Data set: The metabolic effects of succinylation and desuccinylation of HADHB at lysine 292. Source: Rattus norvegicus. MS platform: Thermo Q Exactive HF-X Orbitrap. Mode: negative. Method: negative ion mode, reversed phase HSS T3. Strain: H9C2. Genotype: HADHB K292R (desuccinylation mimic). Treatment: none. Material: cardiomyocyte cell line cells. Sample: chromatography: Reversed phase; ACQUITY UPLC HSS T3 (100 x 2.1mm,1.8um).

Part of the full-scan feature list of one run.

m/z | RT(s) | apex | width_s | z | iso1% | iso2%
791.5540 | 495 | 6.7e5 | 18 | 1 | 39 | -
672.5004 | 495 | 4.5e5 | 15 | - | - | -
339.2886 | 496 | 2.5e6 | 5 | - | - | -
738.5036 | 496 | 1.6e6 | 16 | 1 | 37 | -
627.5589 | 496 | 1.6e6 | 5 | 1 | 42 | -
639.5569 | 496 | 9.3e5 | 5 | - | - | -
420.2966 | 496 | 5.7e5 | 5 | - | - | -
457.2263 | 496 | 5.1e5 | 4 | - | - | -
307.2996 | 497 | 3.0e6 | 5 | 1 | 22 | -
734.5148 | 497 | 1.1e6 | 20 | 1 | 51 | -
700.5526 | 497 | 9.3e5 | 9 | 1 | 39 | -
387.2670 | 497 | 5.9e5 | 5 | - | - | -
83.1696 | 497 | 4.8e5 | 17 | - | - | -
776.5395 | 497 | 4.6e5 | 14 | - | - | -
325.2734 | 498 | 8.7e5 | 8 | - | - | -
107.0432 | 499 | 4.0e6 | 6 | - | - | -
120.0556 | 499 | 2.0e6 | 5 | - | - | -
341.3068 | 499 | 1.4e6 | 5 | 1 | 30 | -
703.2169 | 501 | 5.4e6 | 5 | - | - | -
427.2984 | 501 | 4.0e6 | 6 | 1 | 22 | 9
600.5153 | 501 | 3.2e6 | 17 | 1 | 38 | 39
296.2592 | 501 | 2.9e6 | 5 | 1 | 19 | -
705.2228 | 501 | 2.9e6 | 3 | 1 | 36 | -
704.2287 | 501 | 2.0e6 | 3 | - | - | -
353.3045 | 501 | 2.0e6 | 5 | 1 | 22 | -
372.2752 | 501 | 8.0e5 | 18 | - | - | -
730.2360 | 501 | 7.1e5 | 3 | - | - | -
338.2512 | 502 | 1.8e6 | 5 | 1 | 29 | -
425.2018 | 502 | 1.4e6 | 5 | 1 | 43 | 18
147.0837 | 502 | 1.1e6 | 5 | - | - | -
384.2585 | 503 | 9.9e5 | 8 | 1 | 26 | -
509.4567 | 504 | 2.0e6 | 11 | 1 | 40 | -
444.2786 | 504 | 4.6e5 | 19 | - | - | -
655.1246 | 504 | 4.6e5 | 7 | - | - | -
186.0771 | 505 | 2.8e6 | 6 | - | - | -
198.0781 | 506 | 1.5e6 | 13 | - | - | -
365.3054 | 507 | 6.9e5 | 5 | - | - | -
227.1047 | 507 | 4.8e5 | 6 | - | - | -
433.3307 | 507 | 4.1e5 | 6 | - | - | -
491.2830 | 508 | 4.7e5 | 17 | - | - | -
